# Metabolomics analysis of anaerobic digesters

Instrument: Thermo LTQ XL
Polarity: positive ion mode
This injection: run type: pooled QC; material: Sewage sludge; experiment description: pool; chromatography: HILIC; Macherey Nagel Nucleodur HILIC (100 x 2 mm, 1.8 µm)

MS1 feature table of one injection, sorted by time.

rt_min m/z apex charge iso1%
12.34 114.091 1.9e4 - -
12.34 90.091 1.5e4 - -
12.34 100.112 1.3e4 - -
12.34 211.505 1.2e4 - -
12.34 719.506 1.2e4 - -
12.34 98.918 1.1e4 - -
12.35 451.150 6.1e4 - -
12.35 459.136 3.7e4 - -
12.35 382.028 2.5e4 - -
12.35 594.702 1.8e4 - -
12.35 268.083 1.0e4 - -
12.35 290.106 8.7e3 - -
12.37 286.107 6.8e4 - -
12.37 450.220 1.6e4 - -
12.37 207.159 1.5e4 - -
12.37 118.086 1.4e4 - -
12.37 79.990 1.4e4 - -
12.37 406.064 1.3e4 - -
12.38 222.152 2.7e4 - -
12.40 308.106 3.7e4 - -
12.40 736.256 9.7e3 - -
12.41 80.948 2.2e4 - -
12.41 419.276 1.4e4 - -
12.43 459.138 2.4e4 - -
12.43 138.938 1.7e4 - -
12.43 164.119 1.0e4 - -
12.43 112.896 9.0e3 - -
12.44 326.067 1.0e5 - -
12.44 345.170 3.8e4 - -
12.44 553.208 1.7e4 - -
12.46 165.109 1.3e5 - -
12.46 268.103 7.1e4 - -
12.46 324.075 3.7e4 - -
12.46 324.063 2.5e4 - -
12.47 602.188 2.1e4 - -
12.47 268.080 1.1e4 - -
12.47 308.252 9.3e3 - -
12.49 122.964 1.8e4 - -
12.49 391.284 1.3e4 - -
12.49 325.050 1.0e4 - -
12.50 82.026 2.0e4 - -
12.50 269.099 1.8e4 - -
12.52 165.116 1.0e4 - -
12.53 164.107 4.7e4 - -
12.55 286.099 2.4e4 - -
12.55 324.078 1.9e4 - -
12.55 124.094 8.6e3 - -
12.56 170.128 2.6e4 - -
12.58 286.094 2.2e4 - -
12.58 288.121 1.8e4 - -
12.58 345.165 1.5e4 - -
12.58 164.119 1.3e4 - -
12.59 308.089 5.1e4 - -
12.59 158.996 3.9e4 - -
12.59 324.059 1.7e4 - -
12.59 149.117 1.1e4 - -
12.59 362.025 9.4e3 - -
12.60 286.091 1.9e4 - -
12.60 473.339 1.7e4 - -
12.60 286.139 1.7e4 - -
12.60 193.142 1.5e4 - -
12.62 594.204 5.2e4 - -
12.62 316.960 1.8e4 - -
12.62 287.121 1.8e4 - -
12.62 286.135 1.6e4 - -
12.62 269.106 1.1e4 - -
12.62 89.071 1.0e4 - -
12.62 172.152 8.9e3 - -
12.63 237.944 4.4e4 - -
12.63 288.117 3.2e4 - -
12.63 310.100 2.5e4 - -
12.63 80.948 2.3e4 - -
12.63 82.026 2.2e4 - -
12.63 294.894 1.8e4 - -
12.63 183.047 1.7e4 - -
12.63 384.025 9.2e3 - -
12.65 64.017 1.4e4 - -
12.66 406.064 1.2e4 - -
12.66 338.967 1.1e4 - -
12.68 269.100 1.6e4 - -
12.68 258.110 1.3e4 - -
12.68 158.153 8.9e3 - -
12.71 270.095 1.5e4 - -
12.71 596.200 1.2e4 - -
12.72 451.150 2.9e4 - -
12.74 288.203 1.7e4 - -
12.74 286.254 1.6e4 - -
12.74 286.090 1.6e4 - -
12.74 232.018 1.4e4 - -
12.74 507.328 1.1e4 - -
12.74 346.075 9.6e3 - -
12.75 165.109 2.2e5 1 5
12.75 286.129 2.9e4 - -
12.75 290.106 1.1e4 - -
12.75 527.193 1.0e4 - -
12.78 449.216 8.9e4 1 15
12.78 324.076 3.2e4 - -
12.78 601.188 2.6e4 - -
12.78 146.093 2.5e4 - -
12.78 610.179 1.7e4 - -
12.78 101.071 1.5e4 - -
12.78 112.895 1.1e4 - -
12.78 83.060 8.7e3 - -
12.78 320.094 8.3e3 - -
12.80 364.091 6.1e4 - -
12.81 88.075 2.6e5 - -
12.81 212.086 5.4e4 - -
12.81 164.106 4.7e4 - -
12.81 254.938 2.0e4 - -
12.83 594.206 3.1e4 - -
12.83 463.303 1.4e4 - -
12.83 366.088 8.2e3 - -
12.84 326.067 9.3e4 - -
12.84 207.159 2.1e4 - -
12.84 328.063 9.9e3 - -
12.86 269.100 2.0e4 - -
12.86 193.143 1.4e4 - -
12.87 268.098 4.4e4 - -
12.89 308.107 1.8e4 - -
12.89 286.091 1.3e4 - -
12.89 260.044 1.2e4 - -
12.90 164.107 7.0e4 - -
12.90 286.107 6.1e4 - -
12.90 451.150 2.5e4 2 48
12.90 261.087 1.0e4 - -
12.91 196.902 1.1e4 - -
12.91 105.995 1.0e4 - -
12.93 165.109 2.5e5 - -
12.93 256.973 8.2e3 - -
12.94 345.170 2.4e4 - -
12.96 96.921 1.8e4 - -
12.96 452.148 9.9e3 - -
12.96 316.985 9.3e3 - -
12.96 346.075 8.7e3 - -
12.96 286.183 8.6e3 - -
12.97 204.141 4.0e4 - -
12.97 288.117 3.8e4 - -
12.97 222.152 2.1e4 - -
12.97 112.895 8.7e3 - -
13.00 268.096 4.1e4 - -
13.00 118.086 1.5e4 - -
13.00 199.180 1.5e4 - -
13.00 243.287 1.0e4 - -
13.02 316.960 1.5e4 - -
13.03 165.109 3.3e5 - -
13.03 192.141 1.6e5 1 9
13.03 222.152 1.9e4 - -
13.03 80.948 1.2e4 - -
13.03 195.122 1.1e4 - -
13.05 326.068 5.7e4 - -
13.05 463.302 1.0e4 - -
13.06 122.964 1.5e4 - -
13.06 218.943 1.3e4 - -
13.06 287.121 1.2e4 - -
13.06 451.213 9.3e3 - -
13.08 99.091 3.7e4 - -
13.08 261.131 9.3e3 - -
13.11 286.128 2.2e4 - -
13.11 286.129 2.1e4 - -
13.11 96.921 1.5e4 - -
13.11 286.138 1.1e4 - -
13.12 236.945 1.0e4 - -
13.14 308.087 1.6e4 - -
13.14 450.220 1.3e4 - -
13.14 267.172 1.1e4 - -
13.15 164.106 1.0e5 - -
13.15 286.106 5.2e4 - -
13.15 286.121 3.9e4 - -
13.15 419.277 2.1e4 - -
13.15 130.491 1.1e4 - -
13.15 112.895 1.0e4 - -
13.15 284.085 8.9e3 - -
13.17 158.996 5.2e4 - -
13.17 104.107 2.0e4 - -
13.17 286.044 1.2e4 - -
13.17 286.183 1.0e4 - -
13.17 466.622 9.2e3 - -
13.18 288.121 1.4e4 - -
13.18 158.985 9.2e3 - -
13.18 100.111 9.0e3 - -
13.18 286.081 8.4e3 - -
13.23 192.141 1.7e5 - -
13.23 99.091 3.4e4 - -
13.23 164.080 2.3e4 - -
13.23 164.140 2.1e4 - -
13.23 269.101 1.6e4 - -
13.23 345.171 1.5e4 - -
13.23 164.095 1.4e4 - -
13.23 164.126 1.4e4 - -
13.23 163.132 9.3e3 - -
13.24 120.966 2.5e5 - -
13.24 178.125 7.8e4 - -
13.24 242.087 4.5e4 - -
13.24 150.094 2.4e4 - -
13.24 118.086 2.2e4 - -
13.25 146.094 2.5e4 - -
13.27 81.987 2.8e4 - -
13.27 222.152 1.8e4 - -
13.27 80.993 1.4e4 - -
13.27 195.122 1.1e4 - -
